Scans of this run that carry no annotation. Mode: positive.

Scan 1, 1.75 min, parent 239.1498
above 50% of base peak:
89.0598 133.0867 239.1514
below 15%:
87.0463 107.0715 134.0891 151.0955 177.1123 195.1292 221.1425

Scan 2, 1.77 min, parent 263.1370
above 50% of base peak:
261.1330
15-50%:
263.1373
below 15%:
261.0572

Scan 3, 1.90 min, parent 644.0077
above 50% of base peak:
644.0114
below 15%:
165.0932 283.0977 295.0676 327.0399 337.0689 344.9932 366.9568 375.3527 403.1334 429.9765 508.7920 608.3461 640.9944

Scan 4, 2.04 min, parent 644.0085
above 50% of base peak:
644.0108
below 15%:
129.1090 177.0195 197.0923 240.1288 307.9625 328.0415 375.9672 444.7122 475.9896 518.0078 617.9620 622.0248 627.2193

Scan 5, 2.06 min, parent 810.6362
above 50% of base peak:
188.0936 608.2318
15-50%:
128.0696 138.0560 168.0677 170.0827 218.0697 421.1445
below 15%:
146.0839 204.0886 405.1499 422.1510 423.1629 609.2373

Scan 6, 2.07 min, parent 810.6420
above 50% of base peak:
138.0566 188.0942 608.2291
15-50%:
128.0713 168.0673 170.0829 218.0668 405.1474 409.1870 421.1482 423.1627 608.7458
below 15%:
189.0988 600.2434

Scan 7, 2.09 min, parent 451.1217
above 50% of base peak:
451.1154
15-50%:
433.2086
below 15%:
138.0496 153.0564 187.1124 189.0534 191.0953 223.0726 225.9669 269.1152 331.2329 367.0192 405.1587 435.1838

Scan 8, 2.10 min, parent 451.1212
above 50% of base peak:
451.1223
below 15%:
121.0633 192.1421 194.0444 268.1189 314.9473 331.1767 347.1903 371.1641 375.1788 380.9986 383.1695 431.1412 435.1972

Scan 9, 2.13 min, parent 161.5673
above 50% of base peak:
139.0536 148.0560
15-50%:
126.0441 138.0506
below 15%:
114.9716 117.0495 119.0013 139.0266 141.0475 145.0177 146.0315 149.0627 159.9469

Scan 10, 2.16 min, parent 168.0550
above 50% of base peak:
168.0553
below 15%:
84.9629 115.9720 117.0363 126.0456 126.9753 126.9883 130.0072 133.0156 135.0509 139.0547 146.0387 148.0586 163.0322

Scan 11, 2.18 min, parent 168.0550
above 50% of base peak:
168.0557
15-50%:
126.0446 148.0550
below 15%:
84.9608 85.9630 113.0374 125.9859 133.0323 139.0515 151.0936 154.9869 155.0511 156.8760 163.0336

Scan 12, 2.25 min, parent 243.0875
above 50% of base peak:
139.0026 157.0124 197.0427 243.0858
15-50%:
111.0078 140.0038
below 15%:
84.9600 112.0111 129.1046 150.0018 156.0969 186.0317 188.0439 197.1262

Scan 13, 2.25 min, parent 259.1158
above 50% of base peak:
139.0040 243.0880
below 15%:
84.9598 111.0057 115.9786 125.0610 155.0872 157.0131 163.0815 167.0432 177.0288 185.0440 197.0429 215.0912

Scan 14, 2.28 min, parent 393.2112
above 50% of base peak:
393.2121
below 15%:
84.0827 116.0698 118.0314 138.9735 156.0803 176.0809 185.0682 215.1358 244.0840 249.1259 289.1325 360.6542 383.1530

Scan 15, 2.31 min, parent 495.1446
above 50% of base peak:
495.1491
below 15%:
139.0523 153.0999 183.0796 256.1085 277.1177 307.1335 371.1652 375.1942 376.1993 394.2168 455.6507 474.7135 479.1561

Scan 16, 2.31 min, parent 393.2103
above 50% of base peak:
393.2140
15-50%:
133.0654
below 15%:
104.9492 113.0689 116.0730 181.0648 182.0560 202.1008 239.1311 335.0978 344.1174 362.1652 382.1901 386.1902

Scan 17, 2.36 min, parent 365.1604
above 50% of base peak:
363.1632
below 15%:
305.1582 365.1648

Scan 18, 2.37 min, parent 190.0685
above 50% of base peak:
190.0690
15-50%:
126.0457 139.0562 161.0665
below 15%:
84.0451 127.0078 144.0351 146.0429 148.0614 155.0492 163.0274 180.0316 181.0443

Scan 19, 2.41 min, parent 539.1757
above 50% of base peak:
539.1736
15-50%:
419.2278
below 15%:
139.0385 217.1124 239.0812 276.0595 377.1526 420.2254 421.2144 437.2339 438.2461 439.2122 520.1859 523.2560

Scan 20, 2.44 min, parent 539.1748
above 50% of base peak:
539.1763
15-50%:
89.0597 377.1477 523.2506
below 15%:
114.9179 130.0898 213.0504 275.1759 285.1283 309.1358 346.9818 397.1295 537.1935 537.2483

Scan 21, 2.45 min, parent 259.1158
above 50% of base peak:
259.1146
15-50%:
139.0467
below 15%:
95.0626 116.0725 121.1036 143.0027 143.1213 172.0738 218.1481 219.0500 223.0951 227.1059 245.7499 250.1012

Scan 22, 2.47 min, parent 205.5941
above 50% of base peak:
161.0661 183.0793
15-50%:
126.0433 148.0591 163.0294
below 15%:
117.0398 139.0533 145.0157 152.0612 162.0661 164.0642 174.0752 181.0390 189.0427

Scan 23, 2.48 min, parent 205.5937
above 50% of base peak:
161.0651 183.0790
15-50%:
139.0530 145.0180 163.0294 189.0430
below 15%:
87.0466 100.0297 148.0557 152.0622 161.0234 174.0744 181.0417 184.0725

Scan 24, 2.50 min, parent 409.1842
above 50% of base peak:
407.1892
below 15%:
349.1847 409.1880

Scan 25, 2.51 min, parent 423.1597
above 50% of base peak:
421.1672 423.1581
below 15%:
134.0980 189.0401 206.1017 207.0426 247.1092 251.0843 259.0824 271.0482 277.0994 321.1199 363.1705 406.1339

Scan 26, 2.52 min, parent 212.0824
above 50% of base peak:
212.0823
15-50%:
161.0666
below 15%:
107.0828 147.0386 150.0551 152.0584 155.0692 162.0608 163.0238 174.0712 178.9893 183.0780 188.1063 192.8767

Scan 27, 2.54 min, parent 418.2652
above 50% of base peak:
103.0394 399.1898
15-50%:
89.0620 163.0990 165.1142 177.1115 279.1461 295.1726 353.1847 363.1553 400.1924 416.2171 418.2695
below 15%:
323.1643

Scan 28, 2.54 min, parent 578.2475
above 50% of base peak:
481.2623
15-50%:
482.2683
below 15%:
93.0741 161.0841 171.0546 273.0481 372.0485 477.3307 478.3210 480.2065 481.2083 483.2584 576.2390 576.2697

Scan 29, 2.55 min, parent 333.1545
above 50% of base peak:
333.1540
15-50%:
227.2001
below 15%:
84.0797 172.1165 173.0957 175.0884 215.8826 218.0824 229.1187 236.0247 255.1155 273.0951 284.0556 315.1328

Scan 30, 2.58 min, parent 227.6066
above 50% of base peak:
161.0661 183.0779 205.0939
15-50%:
139.0539 145.0191 163.0287 207.0543 225.0670
below 15%:
135.0526 148.0596 152.0594 174.0721 181.0388 196.0917

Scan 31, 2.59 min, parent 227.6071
above 50% of base peak:
205.0920
15-50%:
161.0667 163.0284 183.0800 207.0572
below 15%:
126.0451 137.0121 139.0504 145.0187 181.0380 186.1470 189.0430 196.0901 225.0681

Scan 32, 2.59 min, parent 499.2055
above 50% of base peak:
453.2016
15-50%:
454.2024 497.2527
below 15%:
189.0474 207.0551 233.0697 251.0799 277.0944 278.0992 321.1342 409.1751 410.1831 479.2389 496.1549

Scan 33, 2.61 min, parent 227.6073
above 50% of base peak:
161.0675 183.0782 205.0921
15-50%:
145.0172 163.0300 181.0361 189.0453 207.0578
below 15%:
126.0469 174.0736 196.0894 211.9666 218.1005 225.0689

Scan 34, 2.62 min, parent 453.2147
above 50% of base peak:
451.2160
below 15%:
393.2104 453.2140

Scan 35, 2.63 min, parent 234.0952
above 50% of base peak:
234.0958
15-50%:
161.0637 183.0767
below 15%:
83.0200 138.0409 155.0473 162.0621 163.0251 172.1282 194.0492 205.0930 206.0861 207.0573 216.7499

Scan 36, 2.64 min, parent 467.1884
above 50% of base peak:
465.1953
15-50%:
407.1902 467.1870
below 15%:
137.0610 195.0959 261.1062 279.0299 325.2016 327.1015 334.1654 349.1979 365.0935 409.2280 424.6762

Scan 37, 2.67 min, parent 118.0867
above 50% of base peak:
118.0865
below 15%:
115.0585

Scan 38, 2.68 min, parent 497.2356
above 50% of base peak:
497.2360
15-50%:
495.2986
below 15%:
112.1092 148.0867 207.0822 225.0907 229.0466 253.0853 353.6761 377.1297 379.1318 466.2635 467.2679 477.2871

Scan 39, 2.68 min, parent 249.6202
above 50% of base peak:
227.1045
15-50%:
139.0526 145.0192 161.0661 163.0283 183.0790 189.0439 205.0914 207.0540 233.0708
below 15%:
89.0589 139.0027 181.0392 225.0688

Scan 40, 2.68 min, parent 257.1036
above 50% of base peak:
257.1046
15-50%:
138.0337 147.0410 160.0481 179.0030 182.0605 204.0710 205.0173 235.0795
below 15%:
80.0570 134.0215 136.9574 227.0891 249.0380

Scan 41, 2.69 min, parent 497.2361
above 50% of base peak:
497.2363
15-50%:
495.2970
below 15%:
120.0803 197.0880 249.1012 253.0929 332.1075 422.2047 431.1437 438.2370 466.2682 479.2649 495.1934 495.2419

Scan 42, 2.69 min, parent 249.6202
above 50% of base peak:
205.0936 227.1062
15-50%:
139.0041 139.0517 157.0500 161.0657 163.0299 183.0789 189.0457 207.0554 233.0735
below 15%:
145.0207 174.0723 181.0396

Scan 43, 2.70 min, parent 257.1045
above 50% of base peak:
147.0405 257.1057
15-50%:
159.0850 160.0484 179.0007 182.0569 192.0115 205.0151 236.0864
below 15%:
105.0726 191.0038 205.0927 205.1526 235.0899

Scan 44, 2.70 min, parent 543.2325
above 50% of base peak:
497.2254
15-50%:
207.0557 251.0843 541.2906
below 15%:
84.9137 145.0175 233.0694 277.0961 321.1210 415.1697 453.1971 498.2280 499.2386 523.2684

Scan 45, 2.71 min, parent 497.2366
above 50% of base peak:
495.2417
15-50%:
497.2393
below 15%:
437.2358

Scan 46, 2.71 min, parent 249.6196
above 50% of base peak:
227.1057
15-50%:
139.0040 157.0518 161.0665 181.0392 183.0777 185.0480 189.0441 205.0919 207.0545 233.0702
below 15%:
163.0314 174.0753 196.0854

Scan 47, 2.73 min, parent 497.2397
above 50% of base peak:
495.2419
below 15%:
437.2351 497.2406

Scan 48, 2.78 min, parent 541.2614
above 50% of base peak:
541.2620
below 15%:
78.0128 120.0818 207.0566 245.1924 290.0990 333.1725 426.1586 460.1091 497.2307 507.2351 509.0544 538.3220 539.2634

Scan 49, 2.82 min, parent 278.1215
above 50% of base peak:
278.1214
15-50%:
139.0544 161.0649 227.1073
below 15%:
83.0875 91.0224 143.0013 155.0490 159.0508 168.0556 174.0697 181.0560 205.0908 207.0584

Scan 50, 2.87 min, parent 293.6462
above 50% of base peak:
251.0831 271.1311 277.0984
15-50%:
145.0189 161.0653 163.0291 174.0727 189.0438 196.0870 205.0943 207.0554 218.0993 233.0720 249.1187

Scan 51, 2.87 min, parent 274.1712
above 50% of base peak:
89.0590 133.0853
15-50%:
80.0549 87.0421 102.0683 124.0805 155.1002 177.1126 274.1710
below 15%:
91.0731 124.0340 146.0901 160.1241 175.1069

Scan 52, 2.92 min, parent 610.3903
above 50% of base peak:
608.3850
15-50%:
89.0600 133.0868 591.3588
below 15%:
87.0447 177.1128 221.1401 592.3627 610.3908

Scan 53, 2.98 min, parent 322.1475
above 50% of base peak:
322.1484
15-50%:
159.0545 168.0542 181.0603 218.1009 251.0793 277.1018
below 15%:
136.0733 144.0774 155.0461 187.1178 233.0813 261.0755 284.1352

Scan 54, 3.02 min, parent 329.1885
above 50% of base peak:
89.0601 133.0855
15-50%:
134.0914 144.0790 166.0898 177.1102 210.1194
below 15%:
90.0619 107.0723 155.0980 188.1038 221.1378 265.1604 329.1875

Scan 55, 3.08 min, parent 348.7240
above 50% of base peak:
89.0599 133.0869 177.1125
15-50%:
155.1001 199.1272 221.1389 340.2101
below 15%:
80.0551 102.0686 124.0818 134.0914 146.0948 164.1062 243.1527

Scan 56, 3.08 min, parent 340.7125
above 50% of base peak:
89.0599 133.0867
15-50%:
80.0549 102.0685 124.0813 155.1000 177.1124
below 15%:
87.0454 90.0625 107.0712 131.0702 146.0945 199.1279 221.1394

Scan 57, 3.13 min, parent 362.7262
above 50% of base peak:
89.0600 133.0867
15-50%:
80.0551 102.0679 124.0807 155.1006 177.1132
below 15%:
87.0451 107.0706 111.0744 146.0943 168.1059 199.1259 221.1405

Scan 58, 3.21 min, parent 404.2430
above 50% of base peak:
89.0597 133.0856 144.0782
15-50%:
166.0905 177.1132 188.1032 210.1176 232.1305 254.1450 384.7388 395.2311 395.7269
below 15%:
221.1386 222.1443

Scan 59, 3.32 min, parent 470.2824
above 50% of base peak:
89.0601 133.0869 177.1128
15-50%:
199.1264 221.1418 450.2796 459.2935 461.2648 461.7633
below 15%:
124.0818 188.1043 243.1535 265.1662 276.1642

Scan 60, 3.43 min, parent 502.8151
above 50% of base peak:
89.0601 133.0870 177.1128
15-50%:
87.0450 221.1440 243.1528 265.1652
below 15%:
124.0812 134.0916 146.0979 155.0987 199.1264 309.1952 501.2795

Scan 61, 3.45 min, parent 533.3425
above 50% of base peak:
89.0610 133.0868 177.1127 524.8292
15-50%:
188.1041 210.1181 221.1400 516.3154 516.8165 525.3329 527.3088 527.8113 533.3415
below 15%:
243.1535

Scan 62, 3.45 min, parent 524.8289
above 50% of base peak:
89.0600 133.0874 177.1128
15-50%:
221.1414 523.2756 524.8284
below 15%:
87.0450 124.0828 155.1008 175.1001 199.1272 243.1522 265.1671 353.2205

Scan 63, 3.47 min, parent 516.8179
above 50% of base peak:
89.0602 133.0869 177.1135
15-50%:
155.0997 199.1273 221.1404
below 15%:
87.0450 102.0677 103.0409 124.0812 146.0974 190.1257 243.1531 265.1705

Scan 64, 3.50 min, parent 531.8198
above 50% of base peak:
133.0877 177.1138
15-50%:
89.0616 102.0696 103.0398 131.0717 155.1007 166.0895 199.1282 516.3187 524.8329 525.3388 529.2001 529.2747

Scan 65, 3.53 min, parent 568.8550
above 50% of base peak:
89.0604 133.0857 177.1128
15-50%:
134.0902 166.0930 221.1398 567.3024
below 15%:
131.0711 188.1055 199.1264 210.1150 353.2180 560.3476 568.8511

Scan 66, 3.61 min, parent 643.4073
above 50% of base peak:
89.0596 133.0869 643.4084
15-50%:
166.0925 177.1131 221.1386 634.8948 635.3965 635.9000 637.3699
below 15%:
87.0427 134.0887 254.1445 637.8721

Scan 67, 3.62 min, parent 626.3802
above 50% of base peak:
623.0320
15-50%:
89.0601 133.0870 177.1125 624.0336
below 15%:
80.0532 144.0783 199.1289 221.1404 243.1547 245.9354 541.0074 623.8662 624.3689

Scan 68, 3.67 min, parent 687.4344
above 50% of base peak:
133.0856 687.4338
15-50%:
89.0606 177.1130 678.9223 679.4235 679.9282
below 15%:
87.0440 221.1412 232.1330 243.1578 265.1622 295.6974 681.3983

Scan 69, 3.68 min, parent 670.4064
above 50% of base peak:
89.0592 133.0871 177.1120 667.9007 668.3979
15-50%:
124.0813 175.1021 221.1390 243.1524 254.1458 265.1652 659.3757 667.3684 668.8915

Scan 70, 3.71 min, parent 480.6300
above 50% of base peak:
89.0594 133.0858 177.1154
15-50%:
144.0777 155.1002 166.0902 221.1420 265.1662
below 15%:
102.0685 124.0769 146.0943 188.1054 199.1233 232.1291

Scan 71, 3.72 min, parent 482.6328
above 50% of base peak:
89.0607 133.0858 177.1150 221.1400
15-50%:
80.0553 102.0657 146.0924 155.0987 166.0925 199.1266 243.1497
below 15%:
124.0817 175.0875 287.1823

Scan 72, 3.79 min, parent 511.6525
above 50% of base peak:
89.0607 133.0879 177.1127
15-50%:
146.0946 155.1035 215.1294 221.1395
below 15%:
87.0459 102.0685 103.0416 124.0797 144.0788 199.1237 497.3043

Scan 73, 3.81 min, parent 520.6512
above 50% of base peak:
89.0584 133.0868 177.1139
15-50%:
80.0546 124.0812 155.0993 199.1265 221.1449
below 15%:
87.0434 102.0683 146.0952 164.1038 188.0993 298.1705

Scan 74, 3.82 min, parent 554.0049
above 50% of base peak:
89.0600 133.0872 177.1117
15-50%:
124.0809 166.0912 188.1061 199.1267 215.1274 221.1409 232.1297 548.3325 548.6566
below 15%:
155.0983 210.1167

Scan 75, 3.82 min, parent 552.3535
above 50% of base peak:
89.0607 133.0846 177.1130 221.1391
15-50%:
87.0445 117.0909 124.0817 155.1003 166.0902 232.1266 548.6656
below 15%:
210.1214 265.1591 548.3291

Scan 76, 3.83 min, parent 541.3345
above 50% of base peak:
89.0609 133.0857 177.1161 221.1412
15-50%:
80.0545 124.0832 155.1001 215.1287 278.1530
below 15%:
87.0437 188.1078 199.1256 232.1313 243.1530

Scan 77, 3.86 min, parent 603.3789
above 50% of base peak:
215.1283
15-50%:
89.0605 133.0872 216.1328 259.1544 567.3347 603.3779
below 15%:
241.1483 251.0812 303.1807 347.2067 568.3439 585.3497 586.3534

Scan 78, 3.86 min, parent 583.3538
above 50% of base peak:
89.0611 133.0872 177.1140
15-50%:
80.0559 144.0778 199.1287 215.1267 221.1461 232.1312 254.1411 276.1574 578.0069
below 15%:
102.0696 578.3360

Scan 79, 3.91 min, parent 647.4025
above 50% of base peak:
215.1292
15-50%:
303.1805 629.3717 647.4074
below 15%:
89.0604 133.0877 197.1190 216.1296 241.1421 259.1566 260.1621 347.2116 611.3604 630.3785

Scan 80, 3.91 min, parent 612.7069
above 50% of base peak:
89.0597 133.0873
15-50%:
124.0829 166.0905 177.1143 180.1015 188.1033 199.1261 221.1420 243.1545 254.1434 265.1664 605.3920 607.3699

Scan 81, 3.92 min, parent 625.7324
above 50% of base peak:
622.0294 623.0320
15-50%:
245.9368 540.0081 624.0294
below 15%:
89.0601 133.0872 177.1139 243.9418 247.9332 287.9483 289.9440 331.9562 393.9729

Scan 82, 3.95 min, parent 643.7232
above 50% of base peak:
89.0613 133.0865 177.1148
15-50%:
113.0612 124.0818 134.0908 199.1305 221.1397 243.1535 259.1494 265.1644 567.2192 629.3748 636.7238

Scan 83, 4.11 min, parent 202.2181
above 50% of base peak:
202.2171
below 15%:
88.9548 123.1131 131.1205 132.0904 157.1372 159.9432

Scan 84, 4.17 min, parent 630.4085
above 50% of base peak:
199.1330 630.3998
15-50%:
80.0559 87.0451 89.0584 133.0887 155.1001 177.1127 215.1348 221.1318 331.1847
below 15%:
278.0965 308.2317 353.2088

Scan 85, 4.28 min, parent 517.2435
above 50% of base peak:
89.0604 133.0858 177.1155 264.1510 343.1612 375.1970 397.1986 421.1956 439.2096
15-50%:
185.0967 221.1328 251.1441 379.1938 415.2148

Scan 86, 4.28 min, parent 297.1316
above 50% of base peak:
297.1354
15-50%:
295.1503
below 15%:
117.0729 135.0439 137.9652 158.0530 181.1307 189.0392 207.0278 211.0828 241.1389 245.0746 275.9239 278.1573

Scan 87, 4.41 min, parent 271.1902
above 50% of base peak:
271.1873
below 15%:
80.9460 97.0674 131.9275 165.0898 182.1228 220.8837 225.0332 226.0796 243.0332 253.0930 253.1154 256.1444

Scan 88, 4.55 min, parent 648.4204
above 50% of base peak:
89.0605 133.0872
15-50%:
139.1180 177.1118 196.9620 199.1255 301.8115
below 15%:
102.0703 114.0849 289.1949 448.2741 450.2629 513.8098 645.0185

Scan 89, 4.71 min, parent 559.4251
above 50% of base peak:
117.0909 175.1319 541.4039 557.2959
15-50%:
196.1351 233.1745 542.3864 559.4288
below 15%:
175.0830 380.0568 386.8929 401.2219 553.5669 557.2529

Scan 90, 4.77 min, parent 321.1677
above 50% of base peak:
321.1724
15-50%:
261.1478
below 15%:
81.0703 123.1137 125.1223 149.1346 171.1421 185.1184 202.0842 223.0436 261.2818 287.1476 287.9883 303.1833

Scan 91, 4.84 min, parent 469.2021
above 50% of base peak:
469.2086
15-50%:
409.1773 467.2310
below 15%:
147.1160 165.1294 183.1257 349.1587 407.2324 409.2203 410.1976 423.3408 427.1666 437.3415 454.0692

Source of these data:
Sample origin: Homo sapiens
Acquired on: maXis
Study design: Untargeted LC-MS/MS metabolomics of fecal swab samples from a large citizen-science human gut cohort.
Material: feces
Extract: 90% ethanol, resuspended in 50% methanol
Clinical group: healthy
Study: AmericanGut3K dataset
MassIVE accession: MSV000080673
